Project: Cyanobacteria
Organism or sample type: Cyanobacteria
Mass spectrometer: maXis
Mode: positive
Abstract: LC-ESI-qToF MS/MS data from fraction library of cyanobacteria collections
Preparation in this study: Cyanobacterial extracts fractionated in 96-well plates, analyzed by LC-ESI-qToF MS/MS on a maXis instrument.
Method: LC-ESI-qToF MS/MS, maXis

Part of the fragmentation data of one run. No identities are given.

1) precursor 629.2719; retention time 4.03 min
157.099|4 167.107|5 179.112|4 313.154|6 342.670|5 343.195|4 351.407|5 403.177|4 463.300|9 464.318|5 545.341|9 546.360|8 547.359|100 548.366|27 549.369|7 550.366|4 582.264|4 627.285|72

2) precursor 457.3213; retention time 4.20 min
159.118|44 183.116|19 209.129|17 249.162|17 251.184|21 309.223|19 359.216|23 361.256|25 367.255|17 419.293|74 421.309|100 422.310|59 437.305|28 438.313|26 439.318|41 440.316|25 441.336|24 455.316|90

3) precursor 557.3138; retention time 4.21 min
101.016|9 112.915|10 158.962|8 219.109|8 253.196|10 294.878|10 332.182|10 388.172|10 394.199|9 406.058|9 457.462|10 458.373|9 477.306|9 479.314|100 480.314|22 487.249|8 515.356|8 519.767|10

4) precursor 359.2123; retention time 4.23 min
61.941|57 135.118|60 139.108|57 165.027|57 165.065|57 207.119|60 218.109|62 264.150|57 275.028|58 279.033|57 288.153|64 292.930|58 312.176|69 339.125|61 341.202|70 343.222|58 357.142|69 357.201|100

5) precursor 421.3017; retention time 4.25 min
157.099|52 159.115|49 185.132|100 209.137|40 223.142|37 227.141|55 227.179|37 253.187|38 342.181|61 353.243|36 361.256|43 379.260|54 389.035|43 401.304|38 403.297|47 419.238|42 419.280|54 419.325|37

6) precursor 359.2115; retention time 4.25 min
133.108|56 166.087|35 169.019|41 203.149|37 227.076|38 232.131|39 240.764|40 279.153|35 294.226|39 296.096|37 312.165|36 319.177|35 322.243|35 329.056|36 341.104|35 343.221|39 357.204|100 357.277|36

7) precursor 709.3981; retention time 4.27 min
327.239|9 335.186|6 373.141|6 375.305|6 435.885|6 437.228|7 439.274|7 526.747|6 529.354|9 530.342|8 547.353|7 589.376|17 649.387|19 650.395|12 651.378|7 707.201|10 707.418|7 709.408|100

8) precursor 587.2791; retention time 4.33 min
105.078|10 109.978|11 119.087|9 177.169|17 249.122|10 282.162|10 341.240|10 359.071|11 474.715|10 475.287|11 531.364|100 535.246|10 544.397|10 551.278|11 569.277|18 570.307|13 572.284|10 585.324|12

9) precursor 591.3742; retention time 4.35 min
176.030|5 221.154|8 301.221|4 448.272|5 479.308|5 513.340|5 523.960|5 529.959|5 531.363|100 532.367|33 533.374|8 535.259|6 553.271|5 561.267|6 570.288|7 571.284|7 572.284|9 589.369|7

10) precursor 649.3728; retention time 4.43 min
212.148|14 280.048|13 309.190|13 387.138|13 447.254|16 496.813|13 517.017|13 525.387|13 529.350|15 530.357|16 531.369|15 532.362|14 546.019|14 584.776|13 589.371|100 590.369|33 591.372|21 592.371|13

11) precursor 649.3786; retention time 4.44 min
225.158|9 323.144|10 356.160|9 361.205|10 375.753|9 421.259|9 451.074|11 531.366|11 555.274|12 556.270|10 570.033|9 589.374|100 590.372|46 591.388|14 610.270|9 646.311|11 646.374|9 647.414|10

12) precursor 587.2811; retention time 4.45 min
133.099|7 149.093|7 150.096|8 177.125|7 187.061|7 219.142|7 222.164|7 331.168|7 399.130|7 436.156|7 471.355|7 487.200|9 498.189|8 531.238|7 531.364|100 533.378|11 553.273|10 571.282|8
